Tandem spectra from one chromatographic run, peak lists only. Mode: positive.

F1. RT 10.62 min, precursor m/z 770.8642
150.1303:10 158.9646:20 198.0874:12 216.9232:9 223.1668:9 226.9532:100 227.9445:10 228.9534:10 244.1800:13 278.1440:9 294.9377:14 296.8733:10 296.9424:11 335.1123:9 336.9364:9 361.8071:15 362.9257:35 363.9338:10 365.9945:9 393.3007:10 395.2250:9 408.8799:11 427.8435:13 430.9087:32 431.1430:11 431.9202:9 438.9301:11 479.3159:11 495.8605:9 498.9076:10 502.8871:10 515.8903:10 608.7373:12 635.2802:11 767.5326:11 768.4978:9

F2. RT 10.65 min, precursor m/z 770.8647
111.0079:8 149.0539:7 158.9635:9 160.9675:10 200.9455:10 216.9273:9 226.9510:100 227.0117:10 227.9512:15 231.0656:8 243.9367:7 294.9383:11 295.9436:9 298.9710:7 325.2069:8 341.3331:8 351.1722:8 362.9262:48 363.9386:10 378.9285:7 386.8452:8 416.8770:7 430.9095:18 433.9643:7 435.0968:8 437.8659:9 443.1288:9 443.8832:7 449.9119:7 479.8894:8 494.8709:9 498.8857:7 499.0813:8 632.2618:7 640.8630:9 643.4955:8

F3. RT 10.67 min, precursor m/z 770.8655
107.9678:9 158.9633:19 159.9694:7 184.0746:10 200.9741:7 202.9567:9 223.1337:7 226.9520:100 227.9576:13 229.7701:7 242.9776:7 264.9220:7 265.9628:9 294.9368:9 295.9339:7 322.2105:9 352.8942:8 362.8633:7 362.9259:49 367.0340:8 411.3376:9 417.8738:8 420.8775:11 430.9124:25 465.1776:8 467.9417:8 498.9044:8 500.2433:7 511.8922:9 530.8680:7 564.8169:7 573.8296:7 577.8506:8 603.3324:7 630.8676:8 727.3000:7

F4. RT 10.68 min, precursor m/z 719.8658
107.9657:13 130.1614:13 133.9900:11 200.9553:11 204.0469:14 226.9521:100 228.9653:12 242.9279:11 243.7538:16 243.9429:30 284.9825:11 294.8701:14 294.9369:11 310.9288:11 311.9270:12 311.9797:11 323.1114:11 331.1706:11 336.9287:12 362.9259:15 374.0598:11 378.9063:13 379.9132:15 381.1950:11 388.2721:13 404.9089:19 416.9712:11 447.8979:11 473.3255:11 474.4475:11 514.8593:20 515.7402:14 532.9059:11 626.8401:12 708.1385:14 717.5327:11

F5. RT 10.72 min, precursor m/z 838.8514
90.9766:11 158.9662:21 200.9534:10 226.9512:82 227.9550:14 294.9408:20 295.9412:11 324.1465:11 326.8790:12 336.9520:13 362.9242:100 363.9216:10 365.8632:9 368.0533:9 408.9039:12 422.8975:13 430.9103:52 431.0479:9 431.9101:15 436.8685:11 447.2874:11 456.8418:9 469.3210:11 469.9421:11 488.8656:11 498.8959:18 501.0010:12 519.0818:11 523.2480:9 540.9028:10 567.9058:9 570.9689:9 572.8345:9 701.3666:10 760.8865:10 835.6387:10

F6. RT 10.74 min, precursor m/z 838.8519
135.0056:9 158.9642:12 173.0774:9 193.0884:8 200.9520:8 218.9059:11 226.9527:100 227.9487:7 228.9563:8 285.1338:9 294.9390:12 326.9037:8 362.9229:48 385.1023:8 407.2752:8 419.2420:6 430.8449:9 430.9124:26 430.9591:10 457.2752:12 498.8972:22 566.8959:16 572.4767:8 583.8608:8 610.7710:9 621.4409:7 625.8940:8 634.8571:9 634.8768:7 680.3018:7 683.8413:8 701.2445:11 709.8716:8 760.7209:9 828.8344:9 831.0589:8

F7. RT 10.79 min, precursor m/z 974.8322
158.9649:20 218.9177:14 226.9513:100 227.9547:13 235.1376:17 294.9398:23 295.0993:12 295.2190:13 296.9346:16 338.9518:17 343.1711:20 362.9290:27 418.9365:13 430.7541:12 430.9092:54 431.9155:20 432.9294:16 472.9101:15 479.8644:15 488.8650:14 498.9021:53 565.8203:18 566.8867:31 615.2451:13 624.8340:12 632.8289:16 634.1161:12 634.8814:61 635.8604:13 643.8909:25 702.8745:13 703.8451:13 708.8222:18 770.0644:14 838.8280:19 904.7641:14

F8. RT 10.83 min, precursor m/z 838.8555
147.0063:8 158.9654:26 173.0781:10 201.9580:11 226.9526:41 226.9845:12 227.9489:11 268.9648:8 278.1746:9 294.7245:8 294.9401:17 294.9740:12 313.2091:9 336.9300:8 362.9291:42 393.3055:8 403.2784:11 430.9176:100 447.2635:13 457.3366:11 480.0625:12 497.8403:9 498.9081:20 499.8979:9 533.2299:11 554.9446:9 563.0566:8 566.8904:15 566.9403:9 582.8777:9 642.8737:9 708.8870:9 727.5394:10 750.5541:9 779.8514:10 835.6699:9

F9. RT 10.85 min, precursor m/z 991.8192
135.0038:15 158.9674:19 226.9520:100 265.9607:9 265.9834:21 294.9437:13 362.9205:19 367.1424:10 378.8882:10 379.9232:10 416.8755:11 430.9081:11 446.8932:11 473.9166:9 488.8651:12 500.8822:16 514.8943:11 515.8862:23 526.8931:10 542.2242:9 582.8917:11 596.8413:10 634.8656:11 634.9013:12 651.8688:20 653.9006:10 655.5455:13 663.8159:9 678.8831:12 719.8354:11 720.8716:14 787.8302:13 788.6069:14 796.1529:10 854.8386:15 856.8589:10

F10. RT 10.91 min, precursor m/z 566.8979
109.0256:7 127.0744:5 152.0119:4 158.9645:84 159.9627:11 162.0511:6 173.0494:4 184.8875:5 226.9532:100 227.9527:6 228.9665:8 231.0793:4 234.8947:5 235.0991:7 255.1262:7 259.0927:5 293.8712:4 294.9497:5 298.9250:8 325.1840:4 362.9190:4 363.1116:5 363.3809:5 370.8776:4 394.2971:6 435.1455:5 439.3110:6 533.8600:6 564.3752:4 564.6637:6 565.3165:4

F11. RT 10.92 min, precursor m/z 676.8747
123.0440:13 129.9876:11 132.9882:11 135.0031:21 158.9599:9 166.0632:12 200.9520:100 200.9823:9 201.9554:9 202.9634:9 222.1460:9 226.9532:36 227.9527:10 265.9650:9 270.9748:23 318.8735:11 335.8753:10 336.9291:44 337.9245:9 343.9288:11 362.1642:9 362.9285:11 379.9142:9 404.1704:12 416.9692:10 430.9353:13 443.0732:10 458.2907:9 472.9036:9 473.1244:11 498.8935:10 545.3943:9 599.5432:10 611.4971:10 625.8422:12 673.5717:12

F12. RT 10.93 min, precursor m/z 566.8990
90.9771:12 129.9876:11 145.0013:10 158.9651:59 159.9681:14 176.9754:18 178.0997:10 216.9244:10 226.2468:8 226.9519:100 228.7383:8 228.9602:10 238.9141:13 251.1215:9 252.8781:10 276.9255:5 294.9446:20 295.0023:8 295.0570:4 298.1107:10 303.1937:10 313.2770:10 366.9034:5 371.1613:4 382.2866:11 441.3292:10 478.3606:8 483.4581:15 485.2275:7 498.9526:9 499.3617:11 500.3717:10 501.4630:9 529.4515:10 564.3909:9

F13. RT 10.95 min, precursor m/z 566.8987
158.9652:49 159.9707:5 160.9715:6 162.0566:9 193.0871:4 200.9587:6 224.1116:7 226.9532:100 227.9585:6 228.9641:8 258.9077:8 282.3134:6 291.9918:6 293.0027:7 294.9407:10 321.1351:7 353.2635:7 362.9407:7 378.3010:7 429.2634:6 496.3999:6 514.4976:5 524.2260:5 565.2897:4

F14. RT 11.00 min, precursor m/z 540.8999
129.9913:13 135.0080:9 158.9643:7 181.0829:11 200.9526:100 202.9569:11 203.2604:12 226.9554:37 229.1493:7 238.1656:7 265.1361:8 265.9598:8 268.9355:10 270.9818:22 301.0642:9 307.1550:8 308.9993:10 310.0322:8 320.8690:9 325.2078:11 336.9277:20 353.0928:7 359.1996:10 360.3206:7 366.1237:7 379.8987:7 406.2279:9 421.9074:8 425.2086:10 429.2522:11 447.9061:7 470.2396:9 510.3540:9 519.9388:7 539.2514:9 539.3947:12

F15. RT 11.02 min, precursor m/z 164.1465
107.0704:8 120.0329:4 120.0796:15 134.0960:40 135.1029:100 136.1072:19 148.1123:7 149.1180:17 150.1248:7

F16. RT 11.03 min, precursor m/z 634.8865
89.1122:5 95.1130:5 158.9626:23 161.1239:5 195.7908:5 213.1431:7 226.9506:100 226.9856:7 227.9588:8 228.9587:5 264.1316:5 288.8990:5 294.9388:29 301.1323:5 331.0720:4 335.0599:4 343.1516:4 353.2673:7 357.1531:5 362.9219:7 366.9035:6 371.1777:7 388.8517:6 429.2631:7 430.9140:5 431.2817:5 433.2430:5 436.8834:4 539.4760:5 560.2841:5 612.8367:6 614.4242:4 632.3715:8

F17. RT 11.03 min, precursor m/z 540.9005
107.9655:14 129.9863:13 132.9872:25 134.9982:34 158.9619:35 185.1054:15 200.9498:100 201.9509:16 203.1519:6 226.9494:13 228.9527:14 237.1125:19 244.9789:16 253.0971:13 255.0194:15 257.0255:16 266.9725:11 270.9936:11 297.1601:17 327.2340:13 331.1915:14 339.1707:8 346.1998:7 405.1442:12 438.7990:17 475.2487:14 518.8666:12 538.5734:14 539.3466:20

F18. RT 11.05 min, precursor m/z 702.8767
135.0455:6 156.0601:5 158.9628:14 161.0619:5 162.9364:5 175.0395:6 200.9585:7 226.9526:100 227.9553:5 228.9575:7 251.1618:5 270.9759:5 294.9391:23 353.9285:5 362.9271:14 364.9256:6 365.9080:4 388.8741:7 398.8427:5 429.3156:5 430.9083:9 431.9297:5 435.0913:6 439.1523:6 448.0889:5 470.3707:7 475.4299:5 493.8343:7 515.9053:5 522.8536:5 587.8614:5 589.4210:5 632.5461:5 632.8215:5 699.7305:6 700.5573:5

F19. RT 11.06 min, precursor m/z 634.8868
90.9787:9 135.0016:9 158.9647:36 159.9702:6 186.2131:6 193.0478:6 216.9257:7 226.9530:100 227.9507:13 228.9538:5 235.1173:7 277.1864:7 291.8685:5 292.9234:7 294.9359:27 295.9421:9 297.0010:8 312.1394:6 321.1733:7 329.1652:5 362.9278:10 363.9307:6 368.8872:6 385.2328:7 393.2188:6 411.1135:7 430.9046:7 437.2193:6 449.2186:6 459.4203:6 478.2286:6 507.2897:7 569.5354:5 575.4161:6 615.6179:7 632.4561:12

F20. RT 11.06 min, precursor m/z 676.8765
135.0039:9 158.9645:9 200.9525:100 201.9552:9 216.9209:9 226.9525:21 227.9527:14 257.0369:11 265.9597:19 268.9470:10 270.9911:17 294.9467:9 296.9976:10 336.9292:31 337.9281:11 341.0191:10 352.9034:9 362.9274:12 378.9348:11 379.9195:13 397.2425:9 404.9191:11 405.9246:9 406.9396:11 414.8504:10 430.9377:11 446.9059:10 472.8948:9 474.8877:9 481.2581:11 498.8978:9 511.8270:11 586.8630:9 615.5488:10 630.8055:9 674.5854:9

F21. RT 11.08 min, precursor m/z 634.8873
90.9791:4 158.9649:25 226.9533:100 264.1669:5 294.9402:13 296.1180:5 362.9242:12 393.3073:4 465.2676:4 498.3666:4

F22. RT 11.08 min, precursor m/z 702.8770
50.0705:5 153.0546:6 158.9667:12 179.0707:5 216.9276:4 223.1773:4 226.9535:100 227.9568:5 228.9342:6 234.9444:7 243.9517:6 270.9825:4 279.1758:4 294.9427:23 301.2116:4 328.9247:5 336.9315:5 352.9086:6 355.0766:5 362.9326:16 371.8877:6 385.1759:4 398.3318:6 416.8814:6 427.0524:4 429.8454:5 430.9232:6 431.2907:6 442.9199:5 450.8840:6 567.8056:6 625.9342:4 634.4323:6 648.5760:4 698.9335:7 700.6129:4

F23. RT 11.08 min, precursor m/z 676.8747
115.0759:15 158.9671:18 192.1841:15 198.9749:12 200.9551:100 211.1656:13 216.9247:18 226.9525:25 239.9645:10 243.9393:15 265.1025:11 265.9660:15 268.9469:13 268.9791:9 270.9765:14 327.1441:13 336.9297:37 337.0667:18 352.8899:10 362.9348:15 379.9172:11 404.9164:18 405.0486:12 407.9899:10 427.1717:15 430.9064:11 464.8728:11 472.9055:9 484.9651:18 545.1455:13 551.3151:11 556.8428:11 583.8946:11 586.5522:14 590.8159:14 614.7913:10

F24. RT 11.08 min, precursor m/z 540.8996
135.0053:28 158.9625:17 200.9524:100 201.9476:9 203.0662:7 226.9511:23 226.9557:12 227.9536:17 247.9059:9 248.9002:10 265.9586:12 267.1251:16 268.9399:4 294.9377:12 304.8562:14 317.1747:12 339.1708:10 353.1891:11 390.1208:10 465.2075:9 471.3141:15 498.2733:8 539.2972:10

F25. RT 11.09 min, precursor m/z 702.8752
158.9643:9 210.1248:5 216.9250:6 218.9303:4 224.1585:7 226.9518:100 227.9587:5 229.7348:4 253.1051:5 294.9393:18 325.2698:4 334.1739:4 337.1930:5 352.8882:5 362.9238:21 364.9263:5 371.1648:7 394.2454:4 411.0729:4 430.9201:12 431.9047:5 435.8844:4 524.8575:5 557.4321:4 571.3223:6 667.5281:5

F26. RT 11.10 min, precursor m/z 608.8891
129.9894:7 132.9880:22 134.9992:9 158.9662:16 197.9786:5 200.9526:100 201.9636:6 202.9717:5 216.9237:7 217.0439:6 226.9493:16 227.0310:8 265.1304:6 265.9659:8 268.9441:8 270.9724:10 277.1730:7 283.2695:6 336.9299:15 347.0617:7 362.9483:6 399.3116:7 409.2109:7 415.2922:8 445.8923:8 446.9183:7 473.1456:8 497.2453:8 526.1898:4 544.2651:7 606.4087:6

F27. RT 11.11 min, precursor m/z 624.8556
135.0015:14 158.9640:37 174.9394:18 200.9515:68 214.9730:18 216.9233:34 223.9946:11 226.9530:100 227.9601:14 228.9512:14 238.9042:17 243.9568:16 265.9606:14 266.9742:13 282.9045:17 285.0307:16 285.1080:15 287.9680:17 292.1574:16 294.9381:16 311.2910:21 333.9520:16 341.3498:14 352.8994:18 353.9208:13 362.9407:16 391.2046:12 394.8937:10 417.9041:15 477.3148:10 505.8830:14 505.9232:15 554.3727:24 621.4234:11 622.4210:11 622.5947:10

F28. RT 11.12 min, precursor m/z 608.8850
128.9521:8 129.9892:7 130.9872:9 135.0083:7 140.9552:7 148.0140:9 173.0202:8 200.9537:100 202.9544:7 223.1016:8 226.9485:21 239.0914:10 243.9471:7 245.1141:8 249.1374:8 250.2137:9 251.1739:10 265.9570:10 268.9407:12 270.8476:8 270.9778:17 272.9478:8 275.1288:9 297.1205:9 298.9311:8 300.9128:7 336.9238:18 336.9550:8 343.1276:8 391.2552:9 405.9518:8 430.9286:7 473.1579:9 491.9600:7 569.2161:8 573.3259:10

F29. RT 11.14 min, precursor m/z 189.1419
100.9594:13 102.9650:9 107.0806:8 117.0540:11 117.0691:9 119.0672:8 119.9767:9 120.0814:6 121.0883:13 121.9752:11 128.9610:10 133.0818:7 134.0957:100 135.0983:20 136.9692:5 145.0891:6 146.0880:8 148.1136:11 149.1203:51 150.1233:11 159.0949:11 160.0956:9 170.0850:6 172.8709:13 173.1119:10 174.0793:10 174.1244:14 175.1180:12

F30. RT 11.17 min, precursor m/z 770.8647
108.9624:9 135.0052:7 158.9635:10 200.9576:11 217.0805:12 226.9511:100 226.9815:7 227.9570:9 243.9334:7 256.9585:8 265.9621:9 285.9266:6 294.9370:27 295.9400:7 300.8974:9 317.0506:6 362.9232:28 379.9189:8 383.1860:7 393.3028:6 395.9120:6 430.9180:31 430.9800:7 437.8823:10 446.9111:16 451.8784:6 462.8743:10 485.8497:7 498.9007:12 500.8564:10 505.8482:10 557.8513:7 566.9269:7 701.3953:7 731.7382:7 768.7759:8

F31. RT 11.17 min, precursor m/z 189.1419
115.0532:7 117.0557:12 119.0711:7 130.0657:18 134.0947:100 134.1625:5 135.1007:7 137.0128:7 147.1019:9 148.1073:12 149.1187:54 150.1214:10 158.0942:6 159.0867:8 171.0902:5 173.1031:7 174.1204:10

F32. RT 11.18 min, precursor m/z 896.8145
106.9504:14 197.0738:19 216.9245:17 226.9524:100 235.1217:19 265.9524:15 294.9241:16 352.9232:14 363.9190:15 393.2831:16 401.9419:18 420.8775:26 430.9180:15 447.8961:16 485.1875:16 488.8656:19 556.8699:32 566.9127:16 566.9648:14 623.1220:15 624.8397:30 626.8612:20 627.9252:16 650.9021:15 654.4764:14 677.8624:20 691.2232:17 692.8416:55 693.8470:16 706.0570:15 760.7955:18 760.8431:30 761.8577:16 794.9517:19 816.9233:16 841.1442:16

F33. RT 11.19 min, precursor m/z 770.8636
158.9614:6 184.0803:12 191.0769:8 200.9507:5 226.9500:100 228.9493:7 236.9038:5 243.9423:6 276.9355:5 294.9402:8 296.9435:6 296.9778:4 317.9154:5 343.2248:5 362.9232:19 363.9305:5 413.2646:4 430.9132:19 488.8672:5 498.8927:7 501.4616:5 556.8638:5 566.9687:4 569.2693:5 655.8355:5 768.5154:4

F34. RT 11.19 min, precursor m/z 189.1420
94.0618:12 101.9571:9 107.0717:9 115.0552:9 118.0632:11 119.9608:10 121.0816:12 133.0925:12 134.0962:88 134.1669:5 135.0986:23 144.0736:11 146.0776:12 148.1147:13 149.1183:100 159.0965:12 160.1098:9 172.1119:7 173.1047:21 174.1258:12 175.1295:17 176.1165:8

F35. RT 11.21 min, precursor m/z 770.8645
137.0617:8 158.9615:21 200.9565:18 201.9576:13 226.9512:100 227.9570:9 231.0592:8 238.9085:10 244.9569:14 263.1587:11 293.8688:7 294.9417:34 295.9373:9 304.9359:10 327.8965:9 355.0236:8 358.3009:7 358.8549:10 362.0665:8 362.9256:58 363.9392:8 420.8884:11 430.0352:9 430.9091:50 431.9181:7 446.8982:8 492.8492:9 498.9177:9 499.1829:10 500.9140:8 566.7939:8 572.9224:7 584.9364:11 591.7911:9 598.8611:9 640.8218:7

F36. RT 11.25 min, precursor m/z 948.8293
133.9783:12 150.1299:11 158.9665:13 216.9225:11 226.9535:100 265.9657:11 286.1458:11 294.9416:11 322.9751:10 327.0076:10 362.9236:14 404.9044:16 426.1233:12 430.9104:23 437.8829:18 472.9007:12 537.9016:12 540.8986:12 561.9395:13 584.9664:10 608.8718:11 640.8483:10 673.8950:10 676.8622:20 678.8585:16 678.9000:10 743.1478:11 744.8500:20 760.8021:13 787.8482:14 809.8467:11 812.8361:20 828.7701:11 860.8610:11 882.7433:13 943.9630:12

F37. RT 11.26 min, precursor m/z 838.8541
135.0038:18 158.9655:40 159.9676:13 216.9266:16 226.9529:97 227.9509:15 231.0579:16 259.9614:12 261.1789:13 294.9385:50 311.9319:16 361.2744:14 362.9256:94 362.9938:14 363.9274:30 379.9223:18 401.3384:16 416.8754:14 427.0217:13 430.9156:100 431.9146:16 437.8936:15 463.8885:14 468.8913:17 470.9146:14 471.1651:14 472.9422:13 478.0152:14 478.9206:12 498.8968:41 499.9383:12 566.8926:12 590.1409:13 591.3357:13 702.8532:16 703.6050:13

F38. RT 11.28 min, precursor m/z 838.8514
106.9531:7 158.9642:29 175.0551:9 197.9812:9 200.9547:8 201.9521:8 226.9506:100 227.9644:8 243.9379:9 253.0701:7 262.1766:9 294.9411:19 300.0057:7 313.0996:7 362.9295:48 363.9243:12 378.9149:7 401.9402:8 420.8993:8 430.9157:45 431.9179:31 432.9130:9 436.3204:7 453.9801:8 472.9206:8 498.8978:32 566.8817:14 590.8609:7 634.8900:8 635.8932:8 641.8793:8 643.8018:9 656.8396:7 684.5981:11 701.6155:8 751.8132:8

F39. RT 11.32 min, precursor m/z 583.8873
107.9677:28 135.0062:24 158.9636:55 175.9642:21 195.0939:23 226.9516:100 227.9583:26 231.1670:15 231.2129:5 242.9252:38 243.9407:42 245.2112:54 252.8679:17 281.1834:16 294.9359:20 309.9142:20 309.9913:15 312.0128:14 312.9838:31 336.9410:17 353.9098:14 356.1184:17 376.2202:20 376.3321:24 379.9117:20 394.8979:17 430.9212:25 454.9183:9 499.3691:19 527.2131:12 532.3435:24 556.8311:14 579.0980:13 580.3773:12 581.4998:17 581.6053:17

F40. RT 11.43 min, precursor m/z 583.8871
106.9484:9 107.9676:20 135.0168:9 158.9631:23 175.9565:11 179.0101:11 200.9511:19 226.9506:100 229.0853:11 242.9460:8 243.9438:15 262.8911:12 281.1414:13 294.9379:12 303.8564:16 310.8307:10 311.0588:10 311.8068:5 314.3245:5 322.9604:10 335.2458:10 379.9169:8 381.2952:7 399.2256:14 406.7803:6 472.9002:13 493.8664:8 518.1553:10 521.3040:11 525.7574:5 546.0181:5 568.5963:9 580.4645:6 581.4862:9 582.2735:12 582.3311:10

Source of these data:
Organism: Acropora yongei
Instrument: maXis
Method: C18 UPLC, positive ESI, maXis Q-TOF
Material: coral tissue extract
Extract: 70% methanol
Title: Coral response to environmental and endogenous stimuli
Accession: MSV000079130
